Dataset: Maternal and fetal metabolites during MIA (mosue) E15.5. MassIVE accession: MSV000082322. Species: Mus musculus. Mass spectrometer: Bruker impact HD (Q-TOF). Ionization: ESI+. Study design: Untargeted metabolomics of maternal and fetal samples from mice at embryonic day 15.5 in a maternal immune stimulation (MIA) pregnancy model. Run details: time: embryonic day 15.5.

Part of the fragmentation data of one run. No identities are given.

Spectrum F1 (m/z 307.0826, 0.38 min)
76.038 35
84.043 57
130.050 96
162.024 16
177.030 23
179.046 31
209.035 16
216.154 15
219.021 18
231.043 20
235.011 34
237.021 14
263.015 13
263.990 22
265.029 21
295.080 13
305.240 20
307.081 100

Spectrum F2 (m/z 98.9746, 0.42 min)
98.059 3
98.975 100

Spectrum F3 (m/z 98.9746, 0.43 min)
97.964 4
98.973 100

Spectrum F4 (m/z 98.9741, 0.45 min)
80.972 4
90.925 5
98.975 100

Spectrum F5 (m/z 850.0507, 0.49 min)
175.116 3
245.937 8
248.914 5
275.971 3
299.925 4
358.930 4
359.946 4
484.762 4
484.786 3
563.970 6
647.010 3
657.320 3
675.984 11
767.394 3
807.710 3
807.999 100
809.002 19
850.050 25

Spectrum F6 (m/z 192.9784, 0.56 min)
109.098 8
114.085 9
132.103 14
132.956 100
136.044 10
142.953 19
150.104 10
150.936 12
150.961 15
153.950 20
166.891 9
170.958 14
173.958 9
174.995 14
175.020 11
177.001 11
189.981 20
192.980 43

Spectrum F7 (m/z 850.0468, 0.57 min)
232.921 4
245.940 3
266.927 5
299.929 6
388.991 3
431.943 3
451.956 4
541.989 3
554.025 3
563.965 5
695.978 8
697.486 4
712.419 5
807.851 4
807.907 4
808.000 100
809.008 14
850.044 39

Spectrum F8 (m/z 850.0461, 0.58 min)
175.989 5
294.888 3
319.927 5
341.939 3
398.880 3
431.945 6
439.988 3
503.949 3
543.884 3
546.727 3
606.943 3
619.039 3
675.979 12
693.997 3
695.872 5
807.993 100
809.000 11
850.052 46

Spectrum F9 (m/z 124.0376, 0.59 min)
80.047 3
101.007 3
115.933 3
124.037 100

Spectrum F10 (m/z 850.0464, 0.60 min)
149.946 4
246.932 4
250.910 3
319.929 4
348.975 6
441.985 5
621.851 3
655.968 6
675.979 15
676.975 4
736.361 4
785.784 4
807.158 4
808.002 100
808.080 8
808.997 26
810.008 6
850.045 51

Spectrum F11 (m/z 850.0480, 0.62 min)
136.067 3
208.972 3
225.931 7
236.957 4
248.922 4
366.906 4
471.955 3
543.955 6
563.961 3
583.968 3
655.964 4
675.984 12
676.994 4
695.982 4
807.868 6
808.001 100
809.006 21
850.053 17

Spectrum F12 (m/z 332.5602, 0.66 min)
81.070 13
97.033 15
98.973 13
111.118 16
123.054 100
130.037 15
136.060 74
142.967 11
192.007 13
200.937 15
210.927 12
211.055 13
212.921 14
215.052 13
216.020 11
225.000 21
277.107 14
281.037 12
